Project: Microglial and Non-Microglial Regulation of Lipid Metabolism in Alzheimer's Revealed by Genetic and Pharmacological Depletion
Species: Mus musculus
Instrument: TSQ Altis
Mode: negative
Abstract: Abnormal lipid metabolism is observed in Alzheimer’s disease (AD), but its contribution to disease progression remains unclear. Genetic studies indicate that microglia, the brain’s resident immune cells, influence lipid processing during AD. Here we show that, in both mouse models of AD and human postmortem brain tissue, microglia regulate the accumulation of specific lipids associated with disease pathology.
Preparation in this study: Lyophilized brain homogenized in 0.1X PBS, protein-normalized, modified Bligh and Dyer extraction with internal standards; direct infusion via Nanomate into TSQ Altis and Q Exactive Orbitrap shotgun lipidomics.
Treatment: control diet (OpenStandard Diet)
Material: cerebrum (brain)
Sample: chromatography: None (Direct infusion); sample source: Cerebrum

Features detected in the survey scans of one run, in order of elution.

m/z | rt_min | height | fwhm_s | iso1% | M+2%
922.3 | 0.19 | 6.8e4 | 10 | - | -
873.9 | 0.19 | 6.7e4 | 3 | - | -
904.2 | 0.19 | 6.5e4 | 6 | - | -
845.4 | 0.19 | 6.4e4 | 8 | - | -
663.1 | 0.19 | 6.3e4 | 10 | - | -
997.2 | 0.19 | 5.5e4 | 4 | - | -
979.1 | 0.19 | 5.2e4 | 7 | - | -
606.7 | 0.20 | 1.0e5 | 12 | - | -
825.8 | 0.20 | 9.6e4 | 5 | - | -
938.3 | 0.20 | 8.2e4 | 7 | - | -
919.4 | 0.20 | 8.0e4 | 12 | - | -
881.3 | 0.20 | 8.0e4 | 4 | - | -
913.8 | 0.20 | 8.0e4 | 7 | 78 | -
647.2 | 0.20 | 7.2e4 | 2 | - | -
986.3 | 0.20 | 6.1e4 | 5 | - | -
999.5 | 0.20 | 5.9e4 | 7 | - | -
755.8 | 0.21 | 1.1e5 | 8 | - | -
787.0 | 0.21 | 9.6e4 | 8 | - | -
685.9 | 0.21 | 8.9e4 | 2 | - | -
781.5 | 0.21 | 8.4e4 | 9 | - | -
877.0 | 0.21 | 7.5e4 | 4 | - | -
989.1 | 0.21 | 7.5e4 | 8 | - | -
957.5 | 0.21 | 6.5e4 | 6 | - | -
734.1 | 0.21 | 6.0e4 | 5 | - | -
674.2 | 0.21 | 5.6e4 | 6 | - | -
988.2 | 0.21 | 5.0e4 | 4 | - | -
576.7 | 0.22 | 1.5e5 | 6 | - | -
656.7 | 0.22 | 1.4e5 | 7 | - | -
731.7 | 0.22 | 1.1e5 | 4 | - | -
803.8 | 0.22 | 1.1e5 | 8 | - | -
556.3 | 0.22 | 1.0e5 | 4 | - | -
879.3 | 0.22 | 1.0e5 | 2 | - | -
961.8 | 0.22 | 1.0e5 | 11 | - | -
682.8 | 0.22 | 9.0e4 | 9 | - | -
546.1 | 0.22 | 8.3e4 | 4 | - | -
627.7 | 0.22 | 7.3e4 | 12 | - | -
695.9 | 0.22 | 7.3e4 | 7 | - | -
643.7 | 0.22 | 7.3e4 | 10 | - | -
977.9 | 0.22 | 7.2e4 | 9 | - | -
916.3 | 0.22 | 6.9e4 | 9 | - | -
980.0 | 0.22 | 6.7e4 | 4 | - | -
641.6 | 0.22 | 6.7e4 | 5 | - | -
951.3 | 0.22 | 6.5e4 | 5 | - | -
537.8 | 0.22 | 6.4e4 | 7 | - | -
693.1 | 0.23 | 1.2e5 | 13 | - | -
502.8 | 0.23 | 9.7e4 | 8 | - | -
781.9 | 0.23 | 9.5e4 | 12 | - | -
920.7 | 0.23 | 9.3e4 | 5 | - | -
940.5 | 0.23 | 8.8e4 | 7 | - | -
733.7 | 0.23 | 8.8e4 | 20 | - | -
684.0 | 0.23 | 8.5e4 | 5 | - | -
566.8 | 0.23 | 8.2e4 | 5 | - | -
605.0 | 0.23 | 7.8e4 | 4 | - | -
874.4 | 0.23 | 7.8e4 | 10 | - | -
636.7 | 0.23 | 7.7e4 | 8 | - | -
654.9 | 0.23 | 7.5e4 | 13 | - | -
902.5 | 0.23 | 7.4e4 | 9 | - | -
866.0 | 0.23 | 7.3e4 | 5 | - | -
667.1 | 0.23 | 7.1e4 | 12 | - | -
949.3 | 0.23 | 6.6e4 | 5 | - | -
813.0 | 0.23 | 6.5e4 | 5 | - | -
897.6 | 0.23 | 6.4e4 | 6 | - | -
970.2 | 0.23 | 6.0e4 | 6 | - | -
652.8 | 0.23 | 5.4e4 | 3 | - | -
525.6 | 0.23 | 4.8e4 | 3 | - | -
544.8 | 0.23 | 1.9e5 | 15 | - | -
774.1 | 0.23 | 1.7e5 | 5 | - | -
694.5 | 0.23 | 1.2e5 | 6 | - | -
548.8 | 0.23 | 1.2e5 | 16 | - | -
539.2 | 0.23 | 1.1e5 | 3 | - | -
926.7 | 0.23 | 1.0e5 | 4 | - | -
526.9 | 0.23 | 1.0e5 | 8 | - | -
631.0 | 0.23 | 8.6e4 | 9 | - | -
870.3 | 0.23 | 8.6e4 | 4 | - | -
739.4 | 0.23 | 8.5e4 | 5 | - | -
528.5 | 0.23 | 8.2e4 | 6 | - | -
918.8 | 0.23 | 8.0e4 | 8 | - | -
590.0 | 0.23 | 7.9e4 | 4 | - | -
681.5 | 0.23 | 7.6e4 | 6 | - | -
898.5 | 0.23 | 7.3e4 | 5 | - | -
937.3 | 0.23 | 7.2e4 | 10 | - | -
996.6 | 0.23 | 7.1e4 | 7 | - | -
715.3 | 0.23 | 6.6e4 | 6 | - | -
638.8 | 0.23 | 6.3e4 | 14 | - | -
972.4 | 0.23 | 6.0e4 | 7 | - | -
653.5 | 0.23 | 5.7e4 | 5 | - | -
980.4 | 0.23 | 5.0e4 | 7 | - | -
855.2 | 0.24 | 1.2e5 | 5 | - | -
644.8 | 0.24 | 1.1e5 | 13 | - | -
892.7 | 0.24 | 1.1e5 | 3 | - | -
943.7 | 0.24 | 9.3e4 | 8 | - | -
819.2 | 0.24 | 8.6e4 | 7 | - | -
608.9 | 0.24 | 8.0e4 | 14 | - | -
854.3 | 0.24 | 7.9e4 | 3 | - | -
933.6 | 0.24 | 7.1e4 | 12 | 87 | -
699.9 | 0.24 | 7.0e4 | 7 | - | -
657.1 | 0.24 | 6.8e4 | 4 | - | -
650.7 | 0.24 | 6.7e4 | 7 | - | -
671.3 | 0.24 | 6.0e4 | 4 | - | -
535.5 | 0.24 | 5.8e4 | 8 | - | -
